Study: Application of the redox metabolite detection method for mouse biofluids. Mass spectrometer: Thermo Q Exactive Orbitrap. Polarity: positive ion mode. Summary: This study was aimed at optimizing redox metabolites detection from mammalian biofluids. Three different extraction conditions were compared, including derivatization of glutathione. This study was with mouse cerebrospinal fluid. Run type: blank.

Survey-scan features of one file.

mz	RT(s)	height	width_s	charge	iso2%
243.936	392	1.6e4	24	-	-
166.134	393	1.3e4	11	-	-
221.117	393	1.2e4	15	-	-
126.091	395	2.2e4	234	-	-
316.188	395	1.9e4	42	-	-
202.933	395	1.8e4	20	-	-
214.984	395	1.3e4	11	-	-
278.247	396	1.3e4	9	-	-
159.100	398	1.9e4	18	-	-
388.393	398	1.9e4	24	-	-
305.302	398	1.6e4	17	-	-
218.936	399	2.0e4	21	-	-
87.044	399	1.8e4	42	-	-
400.350	399	1.6e4	14	-	-
262.165	401	2.0e4	8	-	-
476.321	401	1.6e4	14	-	-
131.118	401	1.6e4	15	-	-
144.065	401	1.5e4	11	-	-
489.360	402	1.6e4	14	-	-
251.164	402	1.4e4	14	-	-
170.154	402	1.3e4	11	-	-
151.075	404	2.0e4	44	-	-
326.146	404	1.9e4	44	-	-
268.893	404	1.8e4	11	-	-
126.055	404	1.8e4	17	-	-
129.127	404	1.3e4	30	-	-
580.321	404	1.2e4	6	-	-
235.154	405	2.2e4	60	-	-
601.522	405	2.1e4	20	-	-
74.098	405	1.9e4	18	-	-
878.812	405	1.7e4	23	-	-
242.284	405	1.6e4	11	-	-
117.139	405	1.3e4	12	-	-
111.055	405	1.3e4	18	-	-
317.149	407	2.0e4	109	-	-
100.024	407	1.5e4	18	-	-
191.179	407	1.5e4	9	-	-
333.146	408	1.8e4	23	-	-
364.342	408	1.8e4	26	-	-
334.337	410	1.9e4	29	-	-
181.159	410	1.6e4	44	-	-
116.107	411	2.1e4	21	-	-
417.039	411	2.1e4	109	-	-
166.134	411	1.9e4	23	-	-
212.149	411	1.6e4	12	-	-
182.009	411	1.5e4	12	-	-
152.071	411	1.1e4	14	-	-
227.200	413	2.1e4	51	-	-
684.611	413	1.8e4	20	-	-
346.310	413	1.3e4	17	-	-
187.096	414	1.6e4	20	-	-
164.107	414	1.5e4	12	-	-
88.021	414	1.5e4	8	-	-
665.465	416	2.2e4	23	-	-
319.284	416	1.8e4	56	-	-
125.037	416	1.7e4	44	-	-
187.133	416	1.6e4	39	-	-
180.102	416	1.4e4	38	-	-
249.206	417	2.3e4	41	-	-
229.199	417	2.3e4	86	-	-
144.102	417	2.2e4	30	-	-
537.354	417	2.0e4	12	-	-
148.060	417	1.9e4	18	-	-
293.195	417	1.8e4	9	-	-
236.172	417	1.6e4	21	-	-
278.247	417	1.5e4	32	-	-
124.076	417	1.4e4	23	-	-
275.164	419	2.3e4	17	-	-
425.363	419	2.2e4	12	-	-
270.315	419	2.1e4	24	-	-
196.133	419	1.9e4	60	-	-
118.065	419	1.6e4	8	-	-
259.190	419	1.4e4	9	-	-
452.394	420	2.3e4	33	-	-
577.412	420	2.2e4	21	-	-
250.891	420	1.9e4	18	-	-
238.180	420	1.7e4	20	-	-
494.353	420	1.7e4	20	-	-
283.225	420	1.6e4	30	-	-
236.059	420	1.6e4	32	-	-
191.111	420	1.4e4	27	-	-
319.078	420	1.4e4	26	-	-
874.782	420	1.4e4	26	-	-
111.092	422	1.6e4	9	-	-
833.238	422	1.6e4	11	-	-
125.107	422	1.6e4	17	-	-
404.309	422	1.5e4	12	-	-
272.200	422	1.3e4	14	-	-
128.071	423	2.3e4	121	-	-
220.199	423	2.2e4	210	-	-
150.091	423	1.9e4	38	-	-
476.198	423	1.9e4	15	-	-
144.065	423	1.8e4	15	-	-
136.112	423	1.7e4	39	-	-
338.341	425	1.7e4	12	-	-
293.174	426	1.8e4	57	-	-
425.214	426	1.4e4	20	-	-
321.913	428	2.1e4	92	-	-
316.188	428	2.0e4	27	-	-
159.100	428	2.0e4	20	-	-
425.287	428	2.0e4	20	-	-
277.237	428	1.8e4	9	-	-
154.134	428	1.8e4	26	-	-
125.060	428	1.7e4	18	-	-
131.107	428	1.6e4	11	-	-
221.153	428	1.6e4	12	-	-
290.884	428	1.6e4	30	-	-
165.091	428	1.4e4	8	-	-
120.089	429	2.1e4	109	-	-
251.089	429	1.7e4	15	-	-
621.439	431	2.3e4	6	-	-
262.165	431	1.8e4	17	-	-
118.065	431	1.8e4	53	-	-
166.064	431	1.6e4	15	-	-
129.091	432	1.9e4	35	-	-
361.221	432	1.7e4	14	-	-
184.133	432	1.7e4	17	-	-
439.382	432	1.6e4	17	-	-
337.143	432	1.5e4	9	-	-
300.884	434	1.8e4	23	-	-
140.107	434	1.7e4	30	-	-
371.162	434	1.6e4	33	-	-
211.096	434	1.3e4	17	-	-
326.378	434	1.2e4	9	-	-
175.131	435	1.7e4	30	-	-
121.086	435	1.5e4	9	-	-
294.263	435	1.4e4	26	-	-
163.112	437	2.2e4	62	-	-
137.025	437	2.0e4	148	-	-
305.303	437	1.9e4	18	-	-
425.363	437	1.7e4	12	-	-
210.170	437	1.7e4	15	-	-
300.201	437	1.7e4	15	-	-
303.903	437	1.5e4	20	-	-
213.148	437	1.4e4	21	-	-
306.263	437	1.3e4	11	-	-
71.085	437	1.2e4	23	-	-
116.071	438	2.1e4	20	-	-
111.092	438	2.1e4	47	-	-
234.149	438	2.0e4	21	-	-
127.087	438	1.8e4	18	-	-
360.977	438	1.5e4	12	-	-
417.376	438	1.3e4	11	-	-
217.180	438	1.3e4	15	-	-
158.190	438	1.3e4	9	-	-
100.024	440	1.8e4	35	-	-
133.101	440	1.6e4	39	-	-
426.840	440	1.5e4	24	-	-
196.126	440	1.5e4	9	-	-
161.132	440	1.3e4	11	-	-
546.463	441	1.8e4	23	-	-
157.170	441	1.8e4	12	-	-
170.154	441	1.6e4	27	-	-
167.143	441	1.5e4	11	-	-
116.107	443	2.0e4	75	-	-
174.112	443	1.6e4	9	-	-
179.143	443	1.4e4	11	-	-
522.384	444	2.0e4	11	-	-
832.239	444	1.9e4	14	-	-
177.112	444	1.8e4	45	-	-
150.128	444	1.6e4	26	-	-
165.091	444	1.6e4	27	-	-
125.107	444	1.6e4	8	-	-
236.172	444	1.4e4	30	-	-
184.920	444	1.4e4	18	-	-
115.964	446	1.3e4	12	-	-
126.066	446	1.3e4	11	-	-
550.217	447	2.1e4	78	-	-
125.037	447	1.8e4	17	-	-
181.159	447	1.8e4	50	-	-
99.055	449	1.7e4	27	-	-
149.096	449	1.6e4	29	-	-
333.145	450	2.1e4	26	-	-
371.101	450	1.2e4	17	-	-
189.123	452	1.7e4	14	-	-
234.134	452	1.7e4	17	-	-
294.263	452	1.6e4	18	-	-
238.180	455	1.7e4	39	-	-
229.086	455	1.6e4	15	-	-
294.206	455	1.4e4	9	-	-
355.116	455	1.4e4	30	-	-
187.096	455	1.3e4	17	-	-
179.091	455	1.1e4	18	-	-
326.378	457	2.2e4	14	-	-
833.238	457	2.1e4	26	-	-
275.164	457	1.9e4	18	-	-
665.464	457	1.5e4	17	-	-
235.190	457	1.0e4	17	-	-
91.054	458	2.0e4	23	-	-
270.279	458	1.9e4	23	-	-
212.033	458	1.6e4	66	-	-
401.885	458	1.4e4	8	-	-
227.200	460	2.2e4	83	-	-
425.287	460	2.2e4	48	-	-
533.387	460	2.1e4	23	-	-
131.118	460	2.0e4	53	-	-
278.247	460	2.0e4	20	-	-
234.148	460	1.9e4	23	-	-
185.092	460	1.9e4	12	-	-
236.059	460	1.8e4	15	-	-
223.169	460	1.8e4	9	-	-
154.133	460	1.8e4	17	-	-
614.482	460	1.7e4	17	-	-
200.128	460	1.6e4	26	-	-
471.105	460	1.5e4	24	-	-
179.143	460	1.4e4	8	-	-
196.105	461	2.1e4	41	-	-
173.118	461	2.0e4	83	-	-
476.321	461	1.7e4	68	-	-
256.175	461	1.6e4	20	-	-
262.165	461	1.6e4	23	-	-
186.196	461	1.6e4	11	-	-
150.091	461	1.5e4	27	-	-
388.393	461	1.2e4	17	-	-
125.037	463	1.9e4	35	-	-
213.185	463	1.9e4	29	-	-
167.143	463	1.5e4	29	-	-
270.315	464	1.6e4	11	-	-
297.082	464	1.6e4	32	-	-
288.253	464	1.5e4	11	-	-
121.086	466	1.7e4	30	-	-
361.222	466	1.6e4	29	-	-
222.112	467	2.3e4	30	-	-
305.303	467	2.2e4	21	-	-
221.074	467	2.1e4	81	-	-
522.384	467	2.1e4	15	-	-
621.439	467	2.1e4	18	-	-
490.400	467	2.0e4	18	-	-
128.071	467	1.9e4	81	-	-
364.342	467	1.7e4	18	-	-
109.065	467	1.7e4	41	-	-
338.341	467	1.7e4	11	-	-
243.936	467	1.4e4	11	-	-
121.101	469	2.3e4	180	-	-
182.024	469	1.6e4	15	-	-
106.086	469	1.5e4	14	-	-
137.096	470	2.1e4	181	-	-
425.214	470	1.9e4	20	-	-
187.096	470	1.7e4	17	-	-
624.235	470	1.3e4	11	-	-
220.133	472	1.8e4	51	-	-
184.920	472	1.5e4	12	-	-
149.074	472	1.2e4	15	-	-
156.991	473	2.1e4	20	-	-
488.300	473	1.9e4	113	-	-
235.154	473	1.8e4	56	-	-
284.294	473	1.7e4	83	-	-
126.055	473	1.6e4	27	-	-
174.112	473	1.6e4	47	-	-
159.113	473	1.4e4	27	-	-
144.175	475	2.0e4	101	-	-
509.323	475	1.6e4	9	-	-
132.102	476	2.3e4	164	-	-
101.107	476	1.9e4	8	-	-
333.145	476	1.7e4	20	-	-
125.107	476	1.7e4	14	-	-
698.252	476	1.4e4	17	-	-
354.284	476	1.3e4	18	-	-
300.201	476	1.2e4	12	-	-
293.174	478	1.9e4	53	-	-
833.238	479	1.8e4	15	-	-
283.225	479	1.6e4	18	-	-
665.464	479	1.6e4	14	-	-
255.231	479	1.3e4	14	-	-
249.206	481	1.8e4	33	-	-
125.060	481	1.5e4	8	-	-
326.377	481	1.5e4	9	-	-
212.149	481	1.5e4	14	-	-
408.368	481	1.3e4	11	-	-
137.132	482	1.8e4	32	-	-
186.196	482	1.7e4	18	-	-
288.253	482	1.2e4	11	-	-
179.128	484	2.2e4	128	-	-
140.107	484	2.0e4	63	-	-
175.131	485	1.3e4	41	-	-
200.172	487	2.1e4	36	-	-
136.112	487	1.6e4	63	-	-
131.118	487	1.4e4	27	-	-
99.055	487	1.3e4	27	-	-
400.349	488	2.0e4	21	-	-
326.146	488	1.9e4	54	-	-
148.060	488	1.8e4	48	-	-
472.339	488	1.7e4	24	-	-
402.882	488	1.6e4	15	-	-
116.016	488	1.6e4	18	-	-
312.362	488	1.4e4	21	-	-
211.180	488	1.2e4	12	-	-
214.253	490	2.0e4	32	-	-
300.884	490	2.0e4	39	-	-
129.127	490	1.4e4	14	-	-
120.089	491	2.3e4	91	-	-
210.170	491	2.1e4	45	-	-
116.071	491	2.0e4	14	-	-
400.253	491	2.0e4	68	-	-
196.133	491	1.9e4	101	-	-
708.486	491	1.9e4	62	-	-
355.283	491	1.8e4	27	-	-
156.991	491	1.6e4	9	-	-
167.081	491	1.6e4	41	-	-
131.107	491	1.5e4	48	-	-
154.123	491	1.4e4	11	-	-
150.128	491	1.3e4	15	-	-
319.078	491	1.2e4	12	-	-
201.148	493	1.5e4	50	-	-
183.174	493	1.3e4	32	-	-
217.180	494	1.4e4	27	-	-
165.091	496	1.8e4	75	-	-
157.028	496	1.7e4	23	-	-
230.175	496	1.6e4	15	-	-
171.153	496	1.4e4	21	-	-
177.123	496	1.3e4	27	-	-
494.352	496	1.2e4	12	-	-
163.112	497	1.7e4	62	-	-
213.185	497	1.7e4	15	-	-
425.214	497	1.3e4	18	-	-
145.122	499	2.3e4	50	-	-
832.238	499	1.9e4	53	-	-
196.105	499	1.9e4	41	-	-
193.159	499	1.8e4	122	-	-
621.438	499	1.7e4	8	-	-
165.068	499	1.5e4	12	-	-
306.300	500	2.0e4	51	-	-
291.252	500	2.0e4	32	-	-
127.087	500	1.8e4	9	-	-
238.180	500	1.7e4	18	-	-
231.159	500	1.6e4	9	-	-
234.134	500	1.5e4	30	-	-
187.096	500	1.4e4	20	-	-
187.133	502	2.0e4	142	-	-
211.133	502	1.7e4	14	-	-
518.431	503	2.1e4	45	-	-
224.185	503	1.9e4	24	-	-
199.133	503	1.6e4	21	-	-
243.936	503	1.5e4	50	-	-
99.055	505	2.0e4	14	-	-
125.060	505	1.5e4	14	-	-
173.081	505	1.4e4	15	-	-
178.903	505	1.2e4	12	-	-
184.133	506	2.0e4	24	-	-
129.957	506	1.6e4	14	-	-
234.148	506	1.6e4	33	-	-
126.055	506	1.6e4	33	-	-
124.076	506	1.3e4	14	-	-
229.199	506	1.2e4	20	-	-
182.009	508	2.1e4	92	-	-
180.102	508	1.7e4	33	-	-
200.172	508	1.5e4	9	-	-
154.123	508	1.4e4	11	-	-
833.238	508	1.1e4	11	-	-
198.949	509	1.5e4	9	-	-
426.840	509	1.5e4	27	-	-
197.117	509	1.5e4	18	-	-
165.127	509	1.4e4	14	-	-
136.076	511	2.1e4	336	-	-
121.086	511	1.7e4	33	-	-
147.080	511	1.5e4	14	-	-
698.253	512	1.6e4	15	-	-
221.117	512	1.5e4	12	-	-
223.169	512	1.3e4	8	-	-
549.412	514	2.3e4	30	-	-
577.413	514	2.2e4	18	-	-
222.112	514	2.2e4	12	-	-
400.305	514	1.9e4	15	-	-
460.269	514	1.4e4	11	-	-
256.175	514	1.2e4	9	-	-
144.102	515	1.9e4	87	-	-
494.352	515	1.7e4	14	-	-
208.938	515	1.6e4	12	-	-
156.077	515	1.5e4	14	-	-
159.113	515	1.3e4	24	-	-
106.086	517	1.7e4	41	-	-
220.133	517	1.6e4	36	-	-
108.081	517	1.4e4	42	-	-
137.060	517	1.3e4	24	-	-
300.884	518	2.0e4	85	-	-
129.127	518	1.6e4	12	-	-
292.908	518	1.6e4	35	-	-
196.126	518	1.6e4	29	-	-
167.143	518	1.5e4	30	-	-
254.994	518	1.3e4	14	-	-
140.126	518	1.2e4	15	-	-
238.180	520	1.7e4	17	-	-
109.065	520	1.6e4	12	-	-
143.048	520	1.4e4	18	-	-
318.900	521	2.2e4	120	-	-
557.245	521	1.8e4	53	-	-
172.141	523	1.8e4	82	-	-
184.920	523	1.7e4	69	-	-
537.354	523	1.7e4	33	-	-
167.081	523	1.6e4	15	-	-
261.946	523	1.2e4	9	-	-
187.096	524	1.7e4	26	-	-
259.190	524	1.5e4	15	-	-
205.143	524	1.4e4	14	-	-
155.154	526	2.0e4	6	-	-
230.175	526	1.4e4	12	-	-
181.159	526	1.3e4	12	-	-
272.201	526	1.2e4	17	-	-
144.175	527	2.0e4	53	-	-
234.134	527	1.8e4	29	-	-
